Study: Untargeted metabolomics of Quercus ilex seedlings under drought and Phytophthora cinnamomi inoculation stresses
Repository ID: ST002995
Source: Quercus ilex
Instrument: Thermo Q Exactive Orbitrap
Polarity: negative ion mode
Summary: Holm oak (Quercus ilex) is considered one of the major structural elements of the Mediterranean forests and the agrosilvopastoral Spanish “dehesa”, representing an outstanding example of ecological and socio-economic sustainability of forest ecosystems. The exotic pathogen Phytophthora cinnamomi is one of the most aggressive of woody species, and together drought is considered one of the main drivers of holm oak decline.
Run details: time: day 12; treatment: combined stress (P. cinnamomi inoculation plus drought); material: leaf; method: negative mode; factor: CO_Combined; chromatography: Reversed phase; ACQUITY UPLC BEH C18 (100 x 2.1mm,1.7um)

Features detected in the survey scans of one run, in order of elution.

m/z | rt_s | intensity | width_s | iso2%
691.1278 | 271 | 3.3e6 | 2 | 9
623.1404 | 271 | 2.7e6 | 3 | -
613.1116 | 271 | 1.9e6 | 3 | 32
493.1538 | 271 | 1.3e6 | 3 | -
341.1238 | 271 | 1.2e6 | 3 | -
346.1140 | 272 | 7.6e6 | 3 | 3
576.1268 | 272 | 7.3e6 | 3 | -
635.0886 | 272 | 2.8e6 | 3 | 9
575.1191 | 272 | 2.0e6 | 3 | -
477.1377 | 272 | 1.8e6 | 3 | -
300.1085 | 272 | 1.8e6 | 3 | -
389.0876 | 272 | 1.5e6 | 7 | -
748.1094 | 272 | 1.8e6 | 2 | -
459.1507 | 273 | 2.3e6 | 3 | -
739.2242 | 273 | 1.1e6 | 2 | -
517.1557 | 273 | 8.2e5 | 3 | -
319.0820 | 273 | 8.9e6 | 2 | 2
401.0875 | 273 | 6.7e6 | 2 | 4
471.1505 | 273 | 4.2e6 | 3 | 5
403.1242 | 273 | 1.9e6 | 2 | -
112.9814 | 273 | 1.7e6 | 3 | -
287.0560 | 273 | 1.4e6 | 3 | -
395.1192 | 273 | 7.7e5 | 2 | -
337.0927 | 273 | 6.4e6 | 2 | -
113.9887 | 273 | 5.6e6 | 9 | -
541.0256 | 273 | 4.3e6 | 2 | -
241.1080 | 273 | 2.5e6 | 3 | -
861.0893 | 273 | 7.1e6 | 3 | -
587.1978 | 273 | 3.5e6 | 3 | 6
784.0762 | 273 | 2.3e6 | 3 | -
423.1059 | 273 | 1.3e6 | 3 | -
593.1298 | 273 | 1.1e6 | 3 | -
466.0280 | 273 | 1.1e6 | 3 | -
259.0586 | 273 | 8.5e5 | 3 | -
229.0690 | 273 | 7.8e5 | 3 | -
571.2028 | 274 | 3.1e6 | 2 | 9
417.1036 | 274 | 1.1e6 | 3 | -
639.1692 | 274 | 9.7e5 | 3 | -
101.0243 | 274 | 9.6e5 | 69 | -
439.1220 | 274 | 9.5e5 | 2 | -
